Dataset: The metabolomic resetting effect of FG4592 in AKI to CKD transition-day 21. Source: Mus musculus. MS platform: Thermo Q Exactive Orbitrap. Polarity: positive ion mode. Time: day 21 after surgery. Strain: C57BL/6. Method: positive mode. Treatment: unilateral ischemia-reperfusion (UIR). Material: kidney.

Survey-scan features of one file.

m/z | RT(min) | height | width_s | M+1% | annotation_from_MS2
145.0 | 0.56 | 9.9e6 | 18 | 12 | C6H9O4+
279.2 | 0.58 | 1.7e7 | 4 | - |
130.0 | 0.58 | 6.9e6 | 11 | - |
155.0 | 0.58 | 6.2e6 | 10 | - |
170.0 | 0.58 | 4.4e6 | 8 | - |
279.2 | 0.60 | 1.9e7 | 6 | - |
127.0 | 0.60 | 8.3e6 | 19 | 7 |
149.0 | 0.65 | 2.1e7 | 6 | 1 |
100.1 | 0.68 | 3.9e7 | 6 | 6 |
100.1 | 0.70 | 4.0e7 | 14 | 5 |
118.1 | 0.70 | 4.6e6 | 24 | 11 |
149.0 | 0.72 | 2.5e7 | 6 | 1 |
100.1 | 0.77 | 3.9e7 | 24 | - |
279.2 | 0.80 | 2.3e7 | 6 | 20 |
149.0 | 0.85 | 2.6e7 | 12 | 9 |
279.2 | 0.85 | 2.5e7 | 7 | 18 |
130.0 | 0.85 | 6.2e6 | 13 | - |
324.2 | 0.85 | 4.5e6 | 37 | - | C18H30NO4+
145.0 | 0.87 | 4.9e6 | 4 | - | C6H9O4+
127.0 | 0.92 | 4.9e6 | 26 | - |
145.0 | 0.92 | 4.5e6 | 7 | - | C6H9O4+
130.0 | 0.94 | 6.1e6 | 19 | - |
279.2 | 1.01 | 2.6e7 | 12 | - |
149.0 | 1.04 | 2.5e7 | 20 | 0 |
279.2 | 1.11 | 2.3e7 | 14 | - |
146.2 | 1.13 | 5.5e6 | 6 | 6 |
151.0 | 1.15 | 1.3e8 | 5 | 8 |
128.0 | 1.15 | 1.3e8 | 5 | 1 |
110.0 | 1.15 | 3.3e7 | 4 | 15 |
129.0 | 1.15 | 1.6e7 | 5 | - |
219.0 | 1.15 | 8.0e6 | 5 | - |
90.5 | 1.15 | 7.4e6 | 4 | - |
94.0 | 1.17 | 5.1e7 | 4 | 1 |
146.0 | 1.17 | 3.9e7 | 7 | 3 |
265.0 | 1.17 | 2.3e7 | 4 | - |
105.0 | 1.17 | 1.5e7 | 4 | 11 |
144.0 | 1.17 | 9.6e6 | 4 | - |
83.5 | 1.17 | 8.3e6 | 5 | - |
111.0 | 1.17 | 6.9e6 | 5 | - |
95.0 | 1.17 | 6.4e6 | 4 | - |
192.1 | 1.17 | 6.1e6 | 6 | 6 |
83.0 | 1.17 | 5.1e6 | 7 | - |
87.0 | 1.17 | 4.9e6 | 6 | 11 |
151.0 | 1.19 | 2.5e8 | 5 | 4 |
128.0 | 1.19 | 2.4e8 | 6 | 0 |
110.0 | 1.19 | 6.4e7 | 4 | 1 |
123.0 | 1.19 | 6.4e7 | 5 | 4 |
242.0 | 1.19 | 6.2e7 | 4 | 24 |
82.5 | 1.19 | 4.6e7 | 7 | - |
100.0 | 1.19 | 3.8e7 | 5 | 4 |
129.0 | 1.19 | 3.2e7 | 6 | 9 |
169.0 | 1.19 | 3.2e7 | 5 | 3 |
152.0 | 1.19 | 3.1e7 | 7 | 1 |
219.0 | 1.19 | 2.2e7 | 5 | 24 |
141.1 | 1.19 | 1.8e7 | 6 | 4 |
118.0 | 1.19 | 1.4e7 | 5 | 3 |
82.0 | 1.19 | 1.1e7 | 5 | 4 |
167.0 | 1.19 | 1.0e7 | 7 | 7 |
129.0 | 1.19 | 8.9e6 | 6 | 6 |
124.0 | 1.19 | 8.7e6 | 6 | 11 |
94.5 | 1.19 | 8.3e6 | 6 | 13 |
258.0 | 1.19 | 7.5e6 | 6 | - |
224.0 | 1.19 | 7.1e6 | 6 | 11 |
156.0 | 1.19 | 6.6e6 | 6 | 13 |
147.0 | 1.19 | 6.4e6 | 7 | 7 |
267.0 | 1.19 | 6.2e6 | 5 | 14 |
83.0 | 1.19 | 6.1e6 | 5 | - |
101.0 | 1.19 | 5.2e6 | 4 | - |
164.1 | 1.19 | 5.2e6 | 4 | 12 |
94.5 | 1.19 | 5.0e6 | 5 | - |
240.0 | 1.19 | 4.5e6 | 6 | 12 |
151.0 | 1.22 | 2.5e8 | 6 | 4 |
123.0 | 1.22 | 5.7e7 | 6 | 4 |
146.0 | 1.22 | 4.4e7 | 5 | 9 |
100.0 | 1.22 | 3.8e7 | 7 | 4 |
265.0 | 1.22 | 2.5e7 | 4 | - |
90.5 | 1.22 | 2.2e7 | 5 | - |
126.0 | 1.22 | 2.1e7 | 5 | 3 |
141.1 | 1.22 | 1.8e7 | 7 | 2 |
169.0 | 1.22 | 1.8e7 | 9 | 5 |
144.0 | 1.22 | 1.6e7 | 5 | 16 |
167.0 | 1.22 | 1.6e7 | 8 | 4 |
99.5 | 1.22 | 1.2e7 | 6 | - |
95.0 | 1.22 | 8.9e6 | 5 | - |
111.0 | 1.22 | 8.2e6 | 4 | - |
192.1 | 1.22 | 7.7e6 | 5 | 5 |
83.5 | 1.22 | 7.5e6 | 4 | - |
111.0 | 1.22 | 6.1e6 | 7 | - |
164.1 | 1.22 | 5.3e6 | 7 | 12 |
101.0 | 1.22 | 5.1e6 | 4 | - |
110.0 | 1.24 | 3.5e7 | 4 | 2 |
100.1 | 1.24 | 3.3e7 | 12 | 5 |
151.0 | 1.26 | 5.2e7 | 4 | 11 |
128.0 | 1.26 | 5.0e7 | 4 | 1 |
100.1 | 1.26 | 2.9e7 | 9 | 5 |
129.0 | 1.26 | 6.9e6 | 5 | 8 |
133.1 | 1.28 | 2.7e7 | 5 | 2 |
116.1 | 1.28 | 1.6e7 | 5 | 5 |
309.2 | 1.28 | 1.0e7 | 4 | 14 | fructosyl-lysine, C12H24N2O7 [M+H]+
239.2 | 1.28 | 5.9e6 | 11 | 9 |
295.0 | 1.28 | 4.4e6 | 8 | 10 |
147.1 | 1.30 | 5.5e7 | 4 | 19 |
191.1 | 1.30 | 1.6e7 | 8 | 6 |
169.1 | 1.30 | 9.9e6 | 6 | - |
177.1 | 1.30 | 5.2e6 | 6 | - |
301.1 | 1.33 | 2.2e7 | 6 | - |
258.9 | 1.33 | 1.2e7 | 4 | 8 |
156.1 | 1.33 | 1.2e7 | 7 | 6 | C6H9N3O2 [M+H]+
175.1 | 1.33 | 1.0e7 | 4 | - |
122.9 | 1.33 | 1.0e7 | 4 | - |
207.1 | 1.33 | 6.0e6 | 4 | - |
242.9 | 1.35 | 4.2e7 | 8 | - |
317.1 | 1.35 | 1.4e7 | 7 | 10 |
91.0 | 1.35 | 1.3e7 | 7 | - |
175.1 | 1.35 | 1.2e7 | 6 | - | Arginine, C6H14N4O2 [M+H]+
394.9 | 1.35 | 9.1e6 | 6 | - |
159.0 | 1.35 | 8.6e6 | 6 | - |
378.9 | 1.35 | 8.1e6 | 6 | 8 |
462.9 | 1.35 | 7.4e6 | 6 | - |
174.9 | 1.35 | 6.7e6 | 6 | - |
446.9 | 1.35 | 6.5e6 | 6 | - |
326.9 | 1.35 | 6.4e6 | 6 | - |
120.1 | 1.37 | 2.2e7 | 5 | 2 | C5H14NO2+
301.1 | 1.37 | 1.9e7 | 7 | - |
274.9 | 1.37 | 1.2e7 | 4 | 20 |
190.9 | 1.37 | 6.1e6 | 6 | - |
107.0 | 1.37 | 5.8e6 | 5 | - |
410.8 | 1.37 | 5.3e6 | 4 | - |
197.1 | 1.37 | 4.5e6 | 4 | 22 |
239.2 | 1.37 | 4.5e6 | 8 | 13 |
106.0 | 1.39 | 7.8e6 | 4 | - | C3H7NO3 [M+H]+
166.0 | 1.39 | 5.3e6 | 7 | - |
136.0 | 1.39 | 5.3e6 | 5 | 6 |
150.0 | 1.39 | 5.2e6 | 5 | - |
175.1 | 1.42 | 1.4e8 | 5 | 6 | Arginine, C6H14N4O2 [M+H]+
147.1 | 1.42 | 4.7e7 | 5 | 14 |
133.1 | 1.42 | 4.0e7 | 5 | - |
130.0 | 1.42 | 3.8e7 | 5 | - |
156.1 | 1.42 | 2.9e7 | 8 | 8 |
224.1 | 1.42 | 2.6e7 | 5 | 7 | C8H18NO6+
203.1 | 1.42 | 2.1e7 | 5 | - |
220.1 | 1.42 | 1.7e7 | 6 | 16 | C8H14NO6+
90.1 | 1.42 | 1.6e7 | 4 | - |
142.0 | 1.42 | 1.4e7 | 3 | 8 |
241.0 | 1.42 | 1.4e7 | 5 | - | Cystine, C6H12N2O4S2 [M+H]+
148.0 | 1.42 | 1.3e7 | 10 | - |
206.1 | 1.42 | 9.5e6 | 3 | 11 |
176.1 | 1.42 | 9.3e6 | 11 | 10 |
337.2 | 1.42 | 7.8e6 | 5 | - |
192.1 | 1.42 | 6.9e6 | 5 | 15 | C8H18NO4+
272.0 | 1.42 | 5.1e6 | 5 | 22 |
171.0 | 1.42 | 4.6e6 | 5 | - |
164.0 | 1.42 | 4.4e6 | 4 | - |
130.1 | 1.43 | 1.4e8 | 3 | 4 |
220.1 | 1.43 | 3.2e7 | 3 | 9 | C8H14NO6+
133.1 | 1.43 | 2.2e7 | 3 | - |
238.1 | 1.43 | 1.9e7 | 3 | - | C8H16NO7+
185.1 | 1.43 | 1.3e7 | 6 | 13 |
88.0 | 1.43 | 9.5e6 | 5 | - |
251.0 | 1.43 | 9.2e6 | 3 | - |
116.0 | 1.43 | 8.6e6 | 5 | - | C4H6NO3+
268.1 | 1.43 | 5.9e6 | 8 | - | C9H18NO8+
252.1 | 1.43 | 4.7e6 | 8 | - |
104.1 | 1.45 | 2.4e8 | 3 | 2 |
126.0 | 1.45 | 6.5e7 | 4 | 2 | C2H7NO3S [M+H]+
134.0 | 1.45 | 5.4e7 | 9 | 1 | C4H8NO4+
120.1 | 1.45 | 4.0e7 | 3 | 12 | C4H10NO3+
162.1 | 1.45 | 2.8e7 | 3 | - | C7H16NO3+
148.0 | 1.45 | 2.7e7 | 3 | 4 |
258.1 | 1.45 | 2.1e7 | 3 | 27 | C8H21NO6P+
279.2 | 1.45 | 1.8e7 | 6 | 12 |
291.1 | 1.45 | 1.2e7 | 7 | 10 | Argininosuccinic acid, C10H18N4O6 [M+H]+
99.0 | 1.45 | 7.6e6 | 3 | - |
250.1 | 1.45 | 6.8e6 | 4 | 11 |
110.0 | 1.45 | 6.4e6 | 4 | 13 |
265.1 | 1.45 | 6.4e6 | 4 | 12 | C12H17N4OS+
215.1 | 1.45 | 6.2e6 | 8 | 10 |
88.0 | 1.45 | 5.0e6 | 3 | - |
295.1 | 1.45 | 4.9e6 | 3 | 21 | C10H19N2O8+
130.0 | 1.47 | 1.1e8 | 6 | 5 |
187.1 | 1.47 | 3.7e7 | 5 | 8 |
90.1 | 1.47 | 3.5e7 | 4 | 3 |
174.1 | 1.47 | 2.1e7 | 5 | - |
288.1 | 1.47 | 1.3e7 | 6 | - | C8H18NO8S+
270.1 | 1.47 | 1.1e7 | 6 | 7 | C8H16NO7S+
149.1 | 1.47 | 8.7e6 | 6 | 17 |
302.1 | 1.47 | 6.4e6 | 13 | 8 |
148.1 | 1.49 | 2.3e8 | 4 | 0 |
144.1 | 1.49 | 9.2e7 | 5 | 2 | C7H14NO2+
104.1 | 1.49 | 3.0e7 | 4 | 4 | C4H10NO2+
120.1 | 1.49 | 2.1e7 | 6 | - | C4H10NO3+
118.1 | 1.49 | 1.8e7 | 5 | 6 |
149.1 | 1.49 | 1.3e7 | 4 | 11 |
163.1 | 1.49 | 1.2e7 | 4 | 8 |
102.1 | 1.49 | 1.2e7 | 6 | 8 |
288.1 | 1.49 | 9.4e6 | 5 | - | C8H18NO8S+
435.1 | 1.49 | 9.4e6 | 4 | - |
113.0 | 1.49 | 7.2e6 | 5 | - |
176.1 | 1.49 | 6.4e6 | 6 | - |
160.1 | 1.49 | 6.0e6 | 10 | 9 |
159.1 | 1.49 | 5.9e6 | 5 | - |
84.0 | 1.49 | 5.7e6 | 5 | 11 |
152.1 | 1.49 | 5.4e6 | 4 | - |
130.0 | 1.51 | 5.7e7 | 4 | 10 |
99.0 | 1.51 | 4.5e7 | 5 | - |
145.1 | 1.51 | 3.1e7 | 4 | 1 |
100.1 | 1.51 | 2.8e7 | 7 | 7 |
104.1 | 1.51 | 2.0e7 | 6 | 6 | C4H10NO2+
279.2 | 1.51 | 1.7e7 | 4 | - |
160.1 | 1.51 | 1.4e7 | 5 | 4 |
118.1 | 1.51 | 1.3e7 | 5 | 9 |
279.2 | 1.51 | 9.8e6 | 5 | - |
309.1 | 1.51 | 5.4e6 | 6 | - | C11H21N2O8+
127.0 | 1.51 | 5.4e6 | 6 | - |
302.1 | 1.51 | 5.2e6 | 4 | 9 | C8H16NO9S+
193.1 | 1.51 | 5.0e6 | 6 | - |
162.1 | 1.53 | 5.4e7 | 5 | 1 |
113.0 | 1.53 | 2.1e7 | 8 | 13 |
119.1 | 1.53 | 1.7e7 | 4 | 8 |
114.1 | 1.53 | 8.2e6 | 9 | 4 |
148.1 | 1.53 | 7.4e6 | 5 | 6 |
145.0 | 1.53 | 6.6e6 | 16 | 6 |
144.1 | 1.56 | 1.0e8 | 4 | 1 | C7H14NO2+
310.1 | 1.56 | 2.6e7 | 7 | 13 |
99.0 | 1.56 | 2.0e7 | 9 | - |
149.0 | 1.56 | 1.9e7 | 11 | 8 |
160.1 | 1.56 | 1.2e7 | 7 | - |
282.1 | 1.56 | 6.1e6 | 7 | - | C10H20NO8+
292.1 | 1.56 | 5.8e6 | 7 | 10 | C11H18NO8+
266.1 | 1.56 | 4.8e6 | 7 | 13 | C10H20NO7+
198.1 | 1.56 | 4.4e6 | 5 | - |
118.1 | 1.58 | 5.3e7 | 5 | 2 |
196.1 | 1.58 | 1.8e7 | 5 | - | C6H14NO4S+
114.1 | 1.58 | 6.5e6 | 10 | 5 |
179.0 | 1.58 | 6.1e6 | 8 | 6 |
132.1 | 1.60 | 9.0e8 | 5 | 2 | C4H10N3O2+
146.1 | 1.60 | 4.6e7 | 6 | 9 | C7H16NO2+
236.1 | 1.60 | 4.5e7 | 4 | 10 | C10H22NO5+
133.1 | 1.60 | 4.0e7 | 5 | 12 |
138.1 | 1.60 | 1.6e7 | 4 | 8 |
324.1 | 1.60 | 1.2e7 | 5 | 12 | C11H18NO10+
133.1 | 1.60 | 1.1e7 | 4 | - |
263.1 | 1.60 | 6.2e6 | 5 | 13 | C8H19N6O4+
205.1 | 1.60 | 4.5e6 | 5 | 12 |
132.1 | 1.62 | 3.5e8 | 4 | 4 | C4H10N3O2+
117.1 | 1.62 | 4.2e7 | 5 | 7 |
120.1 | 1.62 | 2.4e7 | 10 | 6 |
133.1 | 1.62 | 1.5e7 | 5 | 9 |
192.1 | 1.62 | 1.3e7 | 5 | 4 |
251.2 | 1.62 | 1.2e7 | 5 | 12 |
263.2 | 1.62 | 6.2e6 | 5 | 13 |
427.1 | 1.62 | 5.6e6 | 5 | - |
116.1 | 1.62 | 5.6e6 | 5 | - |
132.1 | 1.64 | 9.8e7 | 5 | 14 |
143.1 | 1.64 | 3.3e7 | 10 | - |
162.1 | 1.64 | 3.3e7 | 4 | 4 |
146.1 | 1.64 | 2.9e7 | 4 | 14 | C7H16NO2+
100.1 | 1.64 | 2.8e7 | 6 | - |
265.2 | 1.64 | 1.7e7 | 4 | 12 |
144.1 | 1.64 | 1.2e7 | 5 | 5 |
324.1 | 1.64 | 5.8e6 | 6 | 25 | C11H18NO10+
204.1 | 1.64 | 4.9e6 | 7 | 17 |
134.1 | 1.66 | 2.6e8 | 4 | 7 |
116.1 | 1.66 | 1.8e8 | 4 | 2 |
143.1 | 1.66 | 2.8e7 | 7 | - |
152.1 | 1.66 | 8.9e6 | 4 | 5 |
144.1 | 1.66 | 8.3e6 | 4 | 10 |
194.0 | 1.66 | 6.3e6 | 6 | - | C6H12NO4S+
174.1 | 1.69 | 2.1e7 | 5 | 4 |
279.2 | 1.69 | 2.0e7 | 16 | 16 |
280.1 | 1.69 | 9.4e6 | 7 | 10 |
99.0 | 1.69 | 8.1e6 | 20 | - |
277.2 | 1.69 | 6.4e6 | 4 | - |
162.1 | 1.69 | 6.2e6 | 4 | 21 |
146.1 | 1.71 | 7.1e7 | 5 | 17 |
155.1 | 1.71 | 6.3e7 | 7 | 8 |
138.1 | 1.71 | 5.2e7 | 4 | 7 |
134.0 | 1.71 | 4.3e7 | 5 | 2 | Thiazolidine-4-carboxylic acid, C4H7NO2S [M+H]+
145.1 | 1.71 | 2.0e7 | 4 | 2 |
149.0 | 1.71 | 2.0e7 | 8 | - |
174.1 | 1.71 | 1.6e7 | 5 | 5 |
159.1 | 1.71 | 9.6e6 | 11 | - |
431.0 | 1.71 | 8.0e6 | 5 | 15 |
120.1 | 1.71 | 6.7e6 | 8 | - |
155.1 | 1.73 | 4.7e7 | 4 | 11 |
186.1 | 1.73 | 1.5e7 | 4 | 7 | C8H16N3S+
231.1 | 1.73 | 1.5e7 | 4 | 4 |
289.2 | 1.73 | 1.2e7 | 7 | - |
130.1 | 1.73 | 7.9e6 | 12 | - |
232.1 | 1.73 | 7.4e6 | 4 | - |
159.1 | 1.73 | 4.3e6 | 6 | 9 |
146.1 | 1.75 | 1.6e8 | 4 | 8 |
371.1 | 1.75 | 1.1e7 | 6 | 11 | C11H19N2O8S2+
175.1 | 1.75 | 7.5e6 | 6 | - |
237.2 | 1.75 | 5.9e6 | 4 | - |
138.1 | 1.75 | 4.6e6 | 5 | 8 |
100.1 | 1.78 | 2.9e7 | 13 | 6 |
194.0 | 1.78 | 1.3e7 | 5 | 2 |
278.1 | 1.78 | 7.6e6 | 7 | - |
176.1 | 1.78 | 7.2e6 | 5 | 8 |
120.1 | 1.78 | 7.1e6 | 4 | 5 |
173.1 | 1.78 | 4.5e6 | 5 | - |
149.0 | 1.80 | 2.0e7 | 4 | - |
185.1 | 1.80 | 9.8e6 | 6 | - | C8H13N2O3+
174.1 | 1.80 | 8.4e6 | 6 | - | C7H12NO4+
259.1 | 1.80 | 6.3e6 | 4 | 24 | C10H15N2O6+
173.1 | 1.80 | 6.0e6 | 9 | 22 | C7H13N2O3+
278.1 | 1.80 | 5.9e6 | 8 | - |
218.1 | 1.80 | 5.0e6 | 4 | 11 | C10H20NO4+
170.1 | 1.82 | 1.1e7 | 6 | 17 |
229.1 | 1.82 | 9.5e6 | 6 | 5 |
120.1 | 1.82 | 7.4e6 | 8 | 5 | C5H14NO2+
174.1 | 1.82 | 5.4e6 | 6 | - | C7H12NO4+
269.0 | 1.85 | 1.9e7 | 4 | 19 | C7H13N2O5S2+
203.1 | 1.85 | 1.5e7 | 6 | 9 | C9H19N2O3+
149.0 | 1.87 | 2.3e7 | 8 | - |
279.2 | 1.87 | 2.3e7 | 11 | 17 |
100.1 | 1.90 | 3.4e7 | 13 | 6 |
203.1 | 1.92 | 6.2e7 | 6 | 10 | C9H19N2O3+
174.1 | 1.94 | 1.5e7 | 6 | - |
277.1 | 1.94 | 9.1e6 | 6 | 9 | .gamma.-Glutamyl-L-glutamic Acid, C10H16N2O7 [M+H]+
170.1 | 1.94 | 7.4e6 | 7 | - |
149.0 | 1.97 | 2.1e7 | 16 | - |
192.0 | 1.97 | 1.1e7 | 9 | - |
172.1 | 1.97 | 5.9e6 | 6 | 9 |
194.0 | 1.97 | 5.3e6 | 6 | - |
100.1 | 1.99 | 3.2e7 | 6 | 1 |
192.0 | 1.99 | 1.3e7 | 4 | - |
162.1 | 2.02 | 3.4e7 | 6 | 4 | Glutamic acid gamma methyl ester, C6H11NO4 [M+H]+
119.1 | 2.02 | 3.0e7 | 6 | - |
279.2 | 2.02 | 2.3e7 | 8 | - |
161.1 | 2.02 | 1.1e7 | 4 | - |
136.1 | 2.02 | 7.2e6 | 6 | - |
348.1 | 2.04 | 2.1e7 | 4 | 10 | C10H15N5O7P+
162.1 | 2.04 | 2.0e7 | 6 | 7 |
205.1 | 2.06 | 5.7e8 | 6 | 8 | C8H17N2O2S+
133.0 | 2.06 | 1.1e8 | 7 | 5 | C5H9O2S+
153.0 | 2.06 | 8.9e7 | 5 | 0 |
176.1 | 2.06 | 8.8e7 | 4 | 1 |
118.1 | 2.06 | 8.1e7 | 4 | - |
204.1 | 2.06 | 6.5e7 | 6 | 3 | C9H18NO4+
158.1 | 2.06 | 6.3e7 | 4 | 9 |
280.1 | 2.06 | 4.9e7 | 4 | 13 | C11H22NO7+
146.0 | 2.06 | 3.8e7 | 4 | 1 |
262.1 | 2.06 | 2.1e7 | 4 | - | C11H20NO6+
138.0 | 2.06 | 1.6e7 | 5 | 5 |
371.1 | 2.06 | 1.5e7 | 5 | - |
286.1 | 2.06 | 1.4e7 | 4 | 7 |
247.1 | 2.06 | 8.9e6 | 4 | 5 |
146.1 | 2.06 | 8.4e6 | 6 | 6 |
198.1 | 2.06 | 8.4e6 | 9 | 14 |
137.0 | 2.06 | 7.8e6 | 6 | 4 |
182.1 | 2.06 | 7.6e6 | 5 | - |
216.1 | 2.06 | 7.2e6 | 4 | 7 |
250.1 | 2.06 | 5.8e6 | 4 | - | C10H20NO6+
134.0 | 2.06 | 5.3e6 | 4 | 5 |
172.1 | 2.06 | 4.9e6 | 5 | - |
217.2 | 2.06 | 4.8e6 | 4 | 17 |
123.1 | 2.08 | 5.0e8 | 6 | 3 |
205.1 | 2.08 | 3.8e8 | 3 | 12 | C8H17N2O2S+
153.0 | 2.08 | 1.0e8 | 5 | 0 |
133.0 | 2.08 | 1.0e8 | 3 | 6 | C5H9O2S+
113.0 | 2.08 | 5.6e7 | 5 | 4 |
130.0 | 2.08 | 4.9e7 | 4 | 4 |
182.1 | 2.08 | 4.7e7 | 5 | 9 |
202.2 | 2.08 | 3.1e7 | 5 | 13 |
206.1 | 2.08 | 3.1e7 | 4 | 18 |
151.1 | 2.08 | 2.3e7 | 5 | 6 |
104.1 | 2.08 | 2.1e7 | 5 | 2 |
152.1 | 2.08 | 1.5e7 | 6 | - |
136.1 | 2.08 | 1.1e7 | 5 | 15 | C8H10NO+
344.1 | 2.08 | 1.0e7 | 5 | 13 |
169.0 | 2.08 | 6.5e6 | 6 | - |
203.1 | 2.08 | 6.3e6 | 6 | 13 |
190.1 | 2.08 | 5.7e6 | 5 | 22 |
154.0 | 2.08 | 5.5e6 | 5 | 9 |
196.1 | 2.08 | 5.5e6 | 4 | 7 |
229.2 | 2.08 | 5.1e6 | 4 | 15 |
124.0 | 2.08 | 4.8e6 | 6 | 10 |
137.0 | 2.10 | 4.0e8 | 4 | 15 |
165.1 | 2.10 | 6.9e7 | 8 | 4 |
130.1 | 2.10 | 3.1e7 | 6 | 6 |
183.1 | 2.10 | 2.8e7 | 9 | 2 |
147.0 | 2.10 | 1.4e7 | 7 | 11 |
158.1 | 2.10 | 1.4e7 | 9 | 15 |
166.1 | 2.10 | 6.3e6 | 10 | 6 |
183.1 | 2.12 | 3.7e7 | 4 | 2 |
123.0 | 2.12 | 2.7e7 | 5 | 13 |
147.0 | 2.12 | 1.8e7 | 5 | 8 |
119.0 | 2.12 | 1.3e7 | 5 | 8 |
113.0 | 2.12 | 1.3e7 | 6 | 16 |
268.1 | 2.12 | 1.3e7 | 4 | 4 |
166.1 | 2.12 | 8.5e6 | 4 | 4 |
158.1 | 2.12 | 4.3e6 | 8 | - |
182.1 | 2.14 | 2.2e8 | 5 | 3 |
123.1 | 2.14 | 8.8e7 | 5 | 7 |
279.2 | 2.14 | 2.4e7 | 22 | - |
147.0 | 2.14 | 9.9e6 | 5 | 14 |
268.1 | 2.16 | 4.2e7 | 6 | 12 |
113.0 | 2.16 | 9.2e6 | 19 | - |
